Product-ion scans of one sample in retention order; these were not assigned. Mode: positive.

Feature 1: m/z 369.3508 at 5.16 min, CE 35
peak_list = [(135.126, 34), (161.132, 48), (189.067, 40), (203.232, 49), (215.080, 52), (233.134, 35), (234.193, 40), (243.199, 100), (244.238, 61), (257.157, 43), (258.303, 36), (259.253, 60), (260.186, 40), (287.307, 46)]

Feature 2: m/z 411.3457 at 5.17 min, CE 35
peak_list = [(154.962, 100), (158.910, 20), (183.050, 81), (211.240, 28), (238.976, 62), (257.297, 9), (267.149, 22), (295.341, 23), (364.955, 26), (369.888, 73), (388.923, 24), (393.276, 21)]

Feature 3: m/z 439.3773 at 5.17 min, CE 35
peak_list = [(140.980, 20), (155.121, 18), (165.183, 36), (211.246, 13), (238.828, 69), (261.267, 14), (349.013, 28), (365.954, 25), (380.026, 14), (381.136, 76), (398.028, 77), (420.053, 22), (421.212, 100)]

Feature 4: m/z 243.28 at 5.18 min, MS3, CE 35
peak_list = [(107.011, 27), (118.978, 30), (131.271, 33), (133.051, 19), (134.997, 91), (147.143, 100), (160.928, 100), (173.182, 44), (187.171, 24)]

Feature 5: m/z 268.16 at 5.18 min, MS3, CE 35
peak_list = [(212.164, 100), (252.062, 7)]

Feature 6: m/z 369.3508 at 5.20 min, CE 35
peak_list = [(135.102, 35), (161.116, 63), (189.158, 46), (203.123, 39), (215.219, 52), (219.274, 26), (229.187, 33), (233.219, 62), (243.245, 100), (247.278, 28), (257.281, 54), (259.266, 72), (273.276, 52), (287.311, 82)]

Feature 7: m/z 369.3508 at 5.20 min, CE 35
peak_list = [(149.080, 45), (189.150, 44), (233.145, 44), (234.226, 46), (243.261, 63), (244.257, 73), (246.309, 44), (258.239, 57), (259.297, 45), (260.277, 95), (272.322, 45), (273.243, 46), (274.334, 46), (288.218, 100)]

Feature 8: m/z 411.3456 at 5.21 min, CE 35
peak_list = [(127.085, 25), (137.131, 57), (145.044, 23), (154.972, 64), (183.161, 100), (199.172, 15), (210.996, 25), (218.877, 17), (239.183, 57), (267.148, 16), (364.878, 45), (369.994, 23), (390.907, 15), (393.136, 41)]

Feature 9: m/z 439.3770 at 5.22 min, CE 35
peak_list = [(155.062, 34), (183.038, 34), (210.981, 38), (239.046, 100), (319.240, 28), (375.117, 38), (377.219, 21)]

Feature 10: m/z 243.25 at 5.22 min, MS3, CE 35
peak_list = [(95.097, 11), (133.251, 25), (135.096, 58), (147.059, 100), (149.289, 11), (161.151, 99), (172.519, 17), (173.389, 72), (187.230, 71), (201.306, 22), (215.101, 20)]

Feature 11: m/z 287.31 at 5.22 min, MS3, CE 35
peak_list = [(106.938, 8), (121.040, 63), (133.305, 24), (135.173, 100), (146.975, 17), (149.193, 27), (161.241, 31), (174.946, 65), (176.860, 21), (179.345, 56), (189.168, 49), (191.254, 85), (203.074, 26), (231.391, 18)]

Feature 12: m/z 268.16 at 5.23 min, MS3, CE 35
peak_list = [(212.064, 100), (252.064, 7)]

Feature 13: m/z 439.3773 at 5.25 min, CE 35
peak_list = [(137.089, 25), (183.058, 16), (213.185, 51), (239.184, 14), (320.800, 21), (380.328, 72), (393.094, 24), (421.070, 59), (430.076, 100)]

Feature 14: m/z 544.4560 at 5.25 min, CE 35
peak_list = [(271.233, 18), (299.295, 72), (327.400, 18), (355.414, 38), (383.300, 26), (411.435, 46), (439.442, 100), (450.717, 4), (503.152, 6), (523.869, 6)]

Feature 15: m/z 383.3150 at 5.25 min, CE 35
peak_list = [(127.148, 4), (151.178, 9), (210.963, 29), (220.872, 32), (239.101, 100), (282.727, 11), (336.851, 13), (362.838, 7), (368.125, 9)]

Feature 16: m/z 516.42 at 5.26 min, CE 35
peak_list = [(271.215, 48), (327.330, 12), (405.016, 38), (411.380, 100), (471.012, 11), (498.565, 8)]

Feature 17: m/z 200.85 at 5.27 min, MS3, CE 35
peak_list = [(154.965, 100), (170.913, 12), (172.971, 17), (185.855, 58)]

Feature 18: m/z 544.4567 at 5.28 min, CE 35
peak_list = [(243.103, 17), (271.201, 42), (278.981, 2), (299.289, 73), (327.210, 4), (383.458, 14), (411.461, 31), (439.434, 100), (467.781, 9), (472.255, 9), (485.017, 3)]

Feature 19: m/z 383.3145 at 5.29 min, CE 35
peak_list = [(137.028, 15), (182.848, 100), (210.978, 84), (239.037, 39), (247.179, 22), (341.883, 66), (360.289, 19), (365.432, 53)]

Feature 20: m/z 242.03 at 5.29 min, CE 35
peak_list = [(166.195, 2), (198.030, 3), (200.866, 100), (213.841, 6), (223.233, 5), (224.156, 4), (225.224, 3)]

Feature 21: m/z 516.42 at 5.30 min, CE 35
peak_list = [(215.010, 3), (243.200, 21), (271.247, 29), (299.258, 31), (327.354, 8), (355.404, 13), (365.191, 3), (383.436, 22), (411.469, 100), (425.743, 2), (469.944, 5), (495.408, 5), (499.417, 2)]

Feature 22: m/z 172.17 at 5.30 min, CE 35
peak_list = [(85.982, 10), (111.982, 4), (112.930, 9), (116.054, 5), (125.916, 37), (126.930, 3), (127.947, 4), (129.880, 9), (130.940, 100), (136.105, 2), (144.048, 15), (148.945, 3), (150.875, 3), (154.052, 46)]

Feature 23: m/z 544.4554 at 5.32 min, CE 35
peak_list = [(202.866, 3), (216.132, 11), (243.205, 14), (271.150, 40), (299.283, 41), (326.384, 3), (327.201, 18), (355.407, 29), (383.354, 2), (411.411, 39), (435.338, 7), (439.437, 100), (467.679, 4)]

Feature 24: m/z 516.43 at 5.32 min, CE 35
peak_list = [(215.081, 3), (243.155, 27), (271.335, 38), (299.305, 17), (327.359, 15), (355.258, 18), (411.426, 100), (439.344, 3), (454.025, 3), (498.716, 3)]

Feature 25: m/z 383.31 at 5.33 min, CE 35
peak_list = [(109.008, 14), (136.994, 50), (210.968, 39), (221.147, 6), (225.168, 43), (239.202, 100), (269.235, 8), (317.113, 13), (335.975, 18), (337.177, 21), (365.413, 16)]

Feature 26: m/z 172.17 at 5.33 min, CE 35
peak_list = [(70.097, 5), (72.016, 2), (97.884, 8), (126.032, 26), (129.888, 12), (130.952, 100), (154.011, 71), (155.054, 13)]

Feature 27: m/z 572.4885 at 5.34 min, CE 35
peak_list = [(411.500, 52), (414.863, 62), (469.774, 100), (484.875, 44), (496.728, 42), (554.067, 44), (555.203, 23)]

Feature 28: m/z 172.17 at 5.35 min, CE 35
peak_list = [(88.912, 6), (101.033, 2), (115.864, 5), (126.036, 60), (127.977, 7), (131.005, 100), (141.942, 4), (144.099, 13), (150.918, 7), (154.004, 60), (155.084, 6)]

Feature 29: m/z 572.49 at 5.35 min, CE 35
peak_list = [(272.224, 38), (355.170, 92), (439.793, 35), (459.512, 51), (482.841, 100), (525.839, 67), (553.497, 79), (554.979, 67)]

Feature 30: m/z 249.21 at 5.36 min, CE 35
peak_list = [(114.902, 18), (116.914, 7), (158.986, 7), (172.926, 100), (174.941, 5), (203.071, 12), (205.056, 4), (207.056, 3), (221.204, 4), (231.041, 15)]

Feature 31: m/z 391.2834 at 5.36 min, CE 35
peak_list = [(149.054, 100), (149.947, 30), (279.298, 39), (280.238, 12), (346.889, 28)]

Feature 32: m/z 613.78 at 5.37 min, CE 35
peak_list = [(460.061, 94), (541.768, 92), (578.276, 100)]

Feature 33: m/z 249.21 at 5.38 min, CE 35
peak_list = [(100.869, 4), (114.859, 29), (158.980, 5), (173.000, 100), (174.984, 5), (176.922, 2), (193.064, 5), (203.088, 13), (204.927, 6), (220.811, 12), (231.211, 11)]

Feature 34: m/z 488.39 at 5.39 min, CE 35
peak_list = [(243.227, 19), (271.258, 16), (299.205, 19), (327.327, 27), (355.393, 43), (361.341, 3), (372.262, 4), (383.361, 100), (411.466, 30), (429.413, 18), (431.935, 7), (442.693, 3), (470.518, 11)]

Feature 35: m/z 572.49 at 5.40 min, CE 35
peak_list = [(272.138, 32), (355.055, 18), (368.345, 44), (376.675, 43), (411.274, 15), (439.266, 100), (465.308, 60), (499.507, 40), (526.245, 28), (528.696, 48), (530.893, 84), (535.665, 53), (554.260, 78), (555.417, 37)]

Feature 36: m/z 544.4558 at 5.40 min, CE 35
peak_list = [(272.150, 53), (299.159, 100), (300.169, 78), (356.439, 22), (440.751, 97), (524.881, 51)]

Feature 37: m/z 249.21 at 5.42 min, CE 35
peak_list = [(114.882, 30), (132.935, 3), (158.883, 11), (173.061, 100), (174.987, 8), (184.795, 2), (203.147, 9), (220.827, 6), (231.036, 16)]

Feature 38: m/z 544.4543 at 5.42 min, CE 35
peak_list = [(243.187, 11), (271.265, 26), (272.185, 39), (300.336, 42), (328.672, 12), (383.429, 18), (412.458, 26), (426.453, 5), (429.414, 14), (439.435, 26), (440.482, 100), (472.346, 6), (503.741, 8), (509.517, 24)]

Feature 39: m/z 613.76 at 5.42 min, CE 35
peak_list = [(225.138, 24), (253.052, 28), (346.382, 52), (428.075, 20), (541.741, 14), (551.730, 26), (561.061, 9), (568.062, 19), (577.885, 100), (594.952, 42)]

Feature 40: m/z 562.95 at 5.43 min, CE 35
peak_list = [(156.864, 20), (254.731, 17), (298.336, 87), (401.461, 27), (429.859, 37), (432.798, 36), (461.243, 31), (475.060, 30), (516.489, 14), (517.142, 90), (521.916, 55), (545.165, 100)]

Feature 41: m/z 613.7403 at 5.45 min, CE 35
peak_list = [(523.334, 73), (550.690, 24), (566.995, 100), (567.796, 23), (571.988, 40), (576.871, 74), (580.539, 38), (595.786, 22)]

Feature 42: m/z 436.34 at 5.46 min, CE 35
peak_list = [(148.919, 5), (376.170, 3), (389.740, 7), (390.955, 100), (393.142, 4), (394.874, 3), (418.132, 5)]

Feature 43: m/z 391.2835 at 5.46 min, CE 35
peak_list = [(148.953, 100), (150.050, 52), (167.012, 52), (167.921, 28), (259.847, 7), (260.737, 57), (273.297, 15), (278.951, 53), (279.958, 75), (284.038, 12), (345.746, 6), (351.026, 4), (375.038, 16), (383.661, 11)]

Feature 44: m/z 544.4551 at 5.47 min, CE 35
peak_list = [(272.072, 30), (299.256, 15), (300.159, 25), (327.381, 8), (328.357, 26), (383.709, 44), (384.460, 39), (412.281, 32), (439.522, 49), (440.475, 100), (452.357, 11), (494.954, 14), (499.868, 16), (513.559, 28)]

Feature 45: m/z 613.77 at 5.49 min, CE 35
peak_list = [(481.611, 23), (542.028, 46), (560.344, 100)]

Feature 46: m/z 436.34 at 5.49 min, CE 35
peak_list = [(148.918, 3), (279.010, 3), (390.554, 13), (391.177, 100)]

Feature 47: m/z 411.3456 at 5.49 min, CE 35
peak_list = [(183.155, 39), (184.225, 25), (251.199, 97), (330.398, 49), (353.256, 28), (370.251, 87), (371.233, 100), (393.893, 36), (395.220, 43), (402.745, 37)]

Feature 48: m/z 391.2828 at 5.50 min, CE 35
peak_list = [(149.052, 100), (149.989, 38), (167.094, 62), (262.906, 13), (279.136, 92), (280.186, 96), (353.652, 29), (363.988, 9), (373.956, 12), (376.303, 23)]

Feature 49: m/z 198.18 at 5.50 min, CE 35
peak_list = [(68.951, 29), (82.965, 51), (92.967, 24), (96.971, 41), (99.942, 31), (106.979, 29), (111.039, 26), (121.049, 44), (125.058, 53), (154.154, 18), (156.873, 55), (170.126, 27), (180.059, 100), (180.945, 43)]

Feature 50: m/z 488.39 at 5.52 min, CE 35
peak_list = [(215.185, 10), (271.130, 50), (298.959, 37), (327.301, 55), (355.284, 42), (383.432, 100), (422.035, 6), (427.989, 7), (429.141, 8), (442.245, 5), (446.839, 6)]

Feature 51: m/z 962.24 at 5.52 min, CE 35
peak_list = [(864.494, 100)]

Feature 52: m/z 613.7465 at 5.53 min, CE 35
peak_list = [(356.160, 25), (389.316, 12), (455.069, 19), (479.225, 6), (518.144, 17), (559.654, 13), (566.808, 100), (596.512, 36)]

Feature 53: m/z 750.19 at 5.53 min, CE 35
peak_list = [(371.975, 38), (620.745, 73), (732.217, 100)]

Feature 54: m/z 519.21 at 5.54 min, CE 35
peak_list = [(263.142, 100), (483.185, 68), (491.771, 100)]

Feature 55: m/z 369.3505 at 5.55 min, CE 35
peak_list = [(135.109, 41), (147.063, 40), (161.014, 54), (175.142, 35), (189.170, 54), (203.197, 47), (215.187, 45), (229.227, 29), (233.182, 93), (243.136, 100), (257.186, 60), (259.226, 74), (273.177, 31), (287.200, 65)]

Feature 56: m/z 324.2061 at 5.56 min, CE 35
peak_list = [(212.157, 3), (268.155, 100)]

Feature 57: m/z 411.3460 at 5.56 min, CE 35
peak_list = [(123.058, 26), (124.909, 23), (127.116, 38), (151.086, 22), (155.183, 23), (183.134, 59), (210.977, 74), (238.856, 100), (266.834, 32), (295.338, 15), (297.866, 12), (374.906, 18), (392.794, 21), (394.303, 10)]

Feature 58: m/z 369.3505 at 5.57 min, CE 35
peak_list = [(134.965, 53), (147.195, 38), (148.084, 38), (190.174, 55), (203.234, 75), (204.251, 87), (205.149, 35), (215.245, 62), (216.155, 58), (218.131, 60), (234.086, 93), (244.279, 43), (248.309, 100), (329.240, 51)]

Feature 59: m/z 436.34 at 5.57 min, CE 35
peak_list = [(149.096, 3), (202.860, 2), (278.843, 4), (336.048, 3), (391.201, 100), (417.031, 3)]

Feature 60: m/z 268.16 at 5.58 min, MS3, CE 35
peak_list = [(212.081, 100), (252.164, 6)]

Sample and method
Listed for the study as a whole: food metagenome, blank sample
Instrument: LTQ-FT (Thermo Fisher Scientific)
Sample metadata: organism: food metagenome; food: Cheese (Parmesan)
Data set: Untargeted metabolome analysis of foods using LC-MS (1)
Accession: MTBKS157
